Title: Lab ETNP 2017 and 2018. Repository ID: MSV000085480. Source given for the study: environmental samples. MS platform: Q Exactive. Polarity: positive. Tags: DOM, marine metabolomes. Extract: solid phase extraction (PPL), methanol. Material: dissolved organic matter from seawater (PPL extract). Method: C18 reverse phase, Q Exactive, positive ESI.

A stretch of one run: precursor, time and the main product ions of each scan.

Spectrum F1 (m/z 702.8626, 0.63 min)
{90.9767, 38}
{158.9641, 51}
{226.9516, 100}
{294.9390, 5}
{362.9265, 19}
{430.9138, 5}

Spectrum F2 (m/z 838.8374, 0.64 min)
{90.9767, 27}
{158.9642, 43}
{226.9516, 100}
{294.9387, 4}
{362.9265, 24}
{430.9139, 18}
{498.9021, 2}

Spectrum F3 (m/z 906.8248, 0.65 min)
{90.9767, 29}
{158.9641, 40}
{226.9517, 100}
{294.9395, 3}
{362.9264, 24}
{430.9144, 19}

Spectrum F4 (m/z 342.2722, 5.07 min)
{240.1594, 34}
{241.1660, 9}
{242.1722, 33}
{255.2038, 21}
{268.1909, 100}
{270.2032, 57}
{301.0743, 12}
{311.2326, 26}
{313.2454, 77}
{342.2768, 15}

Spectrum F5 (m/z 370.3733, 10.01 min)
{267.2539, 14}
{268.2606, 51}
{269.2663, 13}
{270.2731, 21}
{294.2792, 49}
{296.2917, 100}
{298.3043, 16}
{339.3342, 41}
{341.3464, 58}
{370.3719, 16}

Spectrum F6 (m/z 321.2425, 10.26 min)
{93.0699, 19}
{107.0856, 41}
{109.1013, 53}
{121.1010, 23}
{123.1169, 40}
{149.1326, 100}
{257.2266, 18}
{285.2217, 38}
{303.2319, 72}
{321.2392, 68}

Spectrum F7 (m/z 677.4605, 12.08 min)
{91.8714, 5}
{177.0895, 5}
{195.1007, 6}
{234.2819, 5}
{409.1758, 8}
{421.2195, 12}
{489.3582, 10}
{561.0048, 6}
{621.2341, 5}
{677.4564, 100}

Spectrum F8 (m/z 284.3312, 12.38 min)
{87.9771, 15}
{89.0596, 1}
{152.9649, 8}
{173.9887, 4}
{195.9699, 3}
{215.9993, 1}
{237.9816, 3}
{239.1485, 1}
{243.1356, 1}
{284.3309, 100}

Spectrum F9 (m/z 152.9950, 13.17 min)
{88.0043, 20}
{89.0021, 100}
{98.0074, 60}
{100.0145, 34}
{101.0113, 15}
{111.9684, 61}
{112.0180, 90}
{117.9596, 31}
{129.9790, 28}
{135.9702, 18}
